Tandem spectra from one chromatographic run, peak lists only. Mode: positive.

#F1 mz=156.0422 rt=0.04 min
72.9378|45
73.9383|4
74.0972|16
74.9380|3
90.9482|14
108.9587|5
113.9640|60
114.9661|5
115.9646|11
130.0630|15
131.9745|33
133.9743|4
151.9259|2
156.0422|100

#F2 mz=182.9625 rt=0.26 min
105.0037|6
116.9885|5
123.0919|11
134.9990|80
135.9998|10
144.9830|5
153.0095|67
154.0103|8
162.9938|100
163.9946|13
172.9780|10

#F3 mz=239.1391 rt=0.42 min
84.0814|12
101.0602|16
123.0919|12
135.0920|16
136.0758|63
139.0864|11
165.0547|22
179.1541|13
182.0813|32
193.0973|21
194.0815|13
195.1131|11
224.0903|16
239.1376|100

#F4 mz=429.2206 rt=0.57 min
58.9104|4
69.0108|5
70.0658|7
75.0473|6
84.0813|8
86.0972|6
129.1021|13
187.1091|6
212.7572|5
271.1260|15
273.9453|6
327.1536|8
429.2207|100

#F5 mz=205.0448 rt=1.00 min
91.8882|3
120.0803|5
134.0316|4
142.9662|4
146.0600|22
159.0914|4
178.0499|69
188.0708|31
205.0450|100

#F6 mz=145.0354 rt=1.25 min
84.9603|10
97.0081|9
122.0195|100

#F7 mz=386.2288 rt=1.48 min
70.0288|6
110.0717|23
135.8826|7
156.0771|15
340.2223|13
386.2290|100

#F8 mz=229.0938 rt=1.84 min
70.0659|41
72.0817|9
100.8997|11
209.8121|9
229.0943|100

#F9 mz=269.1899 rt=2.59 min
70.0660|9
86.0970|9
95.0862|6
121.1018|7
145.1015|13
155.0852|8
157.1016|8
195.1172|9
211.0340|17
211.1483|7
217.1907|6
251.1794|19
269.1900|100

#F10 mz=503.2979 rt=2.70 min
70.0658|6
84.0814|7
85.0455|5
86.0971|13
122.8914|5
129.1026|5
503.2982|100

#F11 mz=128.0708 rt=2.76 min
55.0550|36
67.0550|9
69.0343|30
72.0814|13
81.0705|10
82.0658|100
83.0498|55
84.0814|12
86.0607|9
100.0762|63
110.0605|50
111.0445|35
112.1125|11
128.0709|88

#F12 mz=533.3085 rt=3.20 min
70.0658|7
86.0972|12
289.9955|7
309.3733|6
444.8799|6
533.3090|100

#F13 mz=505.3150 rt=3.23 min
70.0658|10
86.0970|13
112.1040|6
152.9503|6
176.8435|6
264.9388|6
505.3161|100

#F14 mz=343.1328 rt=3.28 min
55.0828|5
135.0804|6
145.0723|5
152.1278|5
200.0600|11
210.0812|8
224.0592|14
236.0590|30
254.0701|100
272.0800|19
343.1303|16

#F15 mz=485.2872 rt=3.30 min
67.0299|3
70.0660|11
71.8794|4
72.0817|4
86.0969|7
110.0717|8
156.0770|5
190.1144|4
192.9663|4
302.1487|5
485.2882|100

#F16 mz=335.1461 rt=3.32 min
60.0453|8
121.1016|8
210.1121|39
220.8984|7
335.1464|100

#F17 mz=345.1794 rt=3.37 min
175.9290|6
178.0833|8
190.0834|22
202.0853|9
288.9032|6
327.1673|100
328.1690|16
345.1759|39

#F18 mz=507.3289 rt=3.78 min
72.9409|4
113.0522|5
144.0797|6
171.0919|7
180.1021|14
181.1365|6
502.7564|7
507.3296|100

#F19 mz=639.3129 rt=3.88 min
99.9923|7
132.8405|7
140.0684|10
212.0661|63
224.0658|85
345.1552|100
346.1584|10
389.1451|61
452.9981|8
470.2388|14
486.9683|7
514.2294|46
515.2301|10
639.3164|8

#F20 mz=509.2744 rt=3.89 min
144.0809|31
168.1022|15
180.1021|100
181.1060|5
217.0976|10
293.1862|5

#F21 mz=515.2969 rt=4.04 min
57.0366|22
60.0129|27
75.9570|30
87.9670|29
309.1257|37
474.4122|41
497.2876|100

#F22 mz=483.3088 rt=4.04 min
107.0862|5
145.0993|4
153.9513|4
211.1116|5
359.1629|11
483.3135|100

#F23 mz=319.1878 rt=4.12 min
81.0706|6
95.0861|7
107.0857|5
109.1020|6
145.1016|5
147.1166|6
187.9888|5
209.1304|5
223.1477|5
229.1231|5
230.1262|5
237.1648|5
301.2174|5
319.1886|100

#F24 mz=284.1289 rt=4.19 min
56.9657|8
95.0862|10
131.0857|11
133.1013|8
143.0855|8
145.1018|11
157.1017|14
159.1174|8
185.1325|8
209.1320|9
217.1268|8
222.1094|8
237.1643|7
284.1295|100

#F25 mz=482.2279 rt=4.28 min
81.0706|5
106.0657|13
126.0912|4
148.0759|8
166.0865|7
180.1021|14
285.1589|10
288.1365|5
313.1548|100
314.1591|10
418.3326|5

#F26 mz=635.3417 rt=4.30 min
140.0685|7
148.0735|20
202.0840|41
204.0635|14
206.0792|19
327.1681|15
331.1631|100
332.1677|11

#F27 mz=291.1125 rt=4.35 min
289.0973|100
291.1130|75

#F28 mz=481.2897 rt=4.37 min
75.0269|14
81.0709|6
84.9624|7
108.0482|18
109.1018|10
126.0907|7
140.0683|13
148.9787|7
197.1323|9
213.1637|8
254.9373|8
306.7883|8
462.2914|8
481.2954|100

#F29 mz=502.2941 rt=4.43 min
66.9331|1
121.1014|3
140.0681|4
305.2831|2
403.4307|2
441.3766|2
469.9799|2
502.2959|100

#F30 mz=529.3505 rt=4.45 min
65.0201|6
95.8909|5
156.0768|11
211.9197|6
289.1768|7
468.7036|7
529.3561|100

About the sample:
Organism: Rattus norvegicus
MS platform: Q Exactive
Extract: methanol-water methanol-water (1:1)
Sleep: ad libitum
Latitude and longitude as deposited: 42.06 N, 87.67 W
Method: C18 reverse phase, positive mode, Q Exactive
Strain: Sprague Dawley
Material: feces
Time: time point 3
Treatment: control diet
Study: ONR Primary - Stool and Plasma
